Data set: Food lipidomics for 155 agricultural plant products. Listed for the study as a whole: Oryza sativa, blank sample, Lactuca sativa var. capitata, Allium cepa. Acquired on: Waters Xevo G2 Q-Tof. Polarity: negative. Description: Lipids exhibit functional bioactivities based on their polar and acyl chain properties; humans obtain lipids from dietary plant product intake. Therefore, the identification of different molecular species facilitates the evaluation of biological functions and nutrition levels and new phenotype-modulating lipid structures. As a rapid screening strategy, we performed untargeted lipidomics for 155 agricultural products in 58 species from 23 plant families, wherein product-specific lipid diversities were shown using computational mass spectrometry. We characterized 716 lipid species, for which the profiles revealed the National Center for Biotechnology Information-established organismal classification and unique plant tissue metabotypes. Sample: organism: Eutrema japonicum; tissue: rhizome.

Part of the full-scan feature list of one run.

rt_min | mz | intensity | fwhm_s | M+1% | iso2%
9.66 | 123.055 | 2.4e2 | 1 | - | -
9.66 | 187.945 | 2.8e2 | 2 | - | -
9.66 | 142.884 | 2.5e2 | 3 | - | -
9.66 | 110.041 | 1.9e2 | 2 | - | -
9.67 | 320.719 | 3.0e2 | 3 | - | -
9.68 | 115.924 | 1.9e2 | 1 | - | -
9.68 | 182.838 | 1.3e2 | 2 | - | -
9.69 | 134.033 | 5.7e2 | 2 | - | -
9.69 | 106.042 | 3.0e2 | 1 | - | -
9.69 | 101.934 | 1.3e2 | 3 | - | -
9.69 | 144.882 | 3.4e2 | 3 | - | -
9.69 | 693.452 | 2.1e2 | 2 | - | -
9.69 | 670.453 | 1.9e2 | 2 | - | -
9.69 | 243.908 | 1.3e2 | 2 | - | -
9.69 | 157.934 | 2.0e2 | 2 | - | -
9.70 | 197.805 | 3.9e2 | 1 | - | -
9.70 | 697.483 | 2.8e2 | 1 | - | -
9.71 | 669.458 | 4.8e2 | 3 | - | -
9.71 | 696.468 | 2.3e2 | 5 | - | -
9.71 | 159.976 | 1.4e2 | 2 | - | -
9.72 | 671.466 | 5.3e2 | 1 | - | -
9.72 | 199.806 | 2.2e2 | 1 | - | -
9.72 | 691.436 | 2.0e2 | 2 | - | -
9.73 | 255.818 | 1.4e2 | 2 | - | -
9.73 | 322.713 | 2.8e2 | 2 | - | -
9.73 | 694.451 | 2.4e2 | 3 | - | -
9.73 | 324.707 | 2.1e2 | 3 | - | -
9.74 | 691.445 | 2.2e2 | 2 | - | -
9.75 | 144.884 | 2.8e2 | 2 | - | -
9.76 | 197.811 | 3.9e2 | 2 | - | -
9.76 | 320.716 | 3.2e2 | 4 | - | -
9.77 | 754.418 | 2.3e2 | 1 | - | -
9.77 | 243.952 | 2.1e2 | 5 | - | -
9.77 | 119.946 | 1.7e2 | 2 | - | -
9.77 | 123.057 | 2.8e2 | 2 | - | -
9.77 | 142.881 | 2.6e2 | 1 | - | -
9.77 | 115.925 | 1.6e2 | 2 | - | -
9.78 | 299.205 | 5.4e2 | 6 | - | -
9.78 | 159.975 | 2.0e2 | 3 | - | -
9.79 | 182.837 | 2.0e2 | 2 | - | -
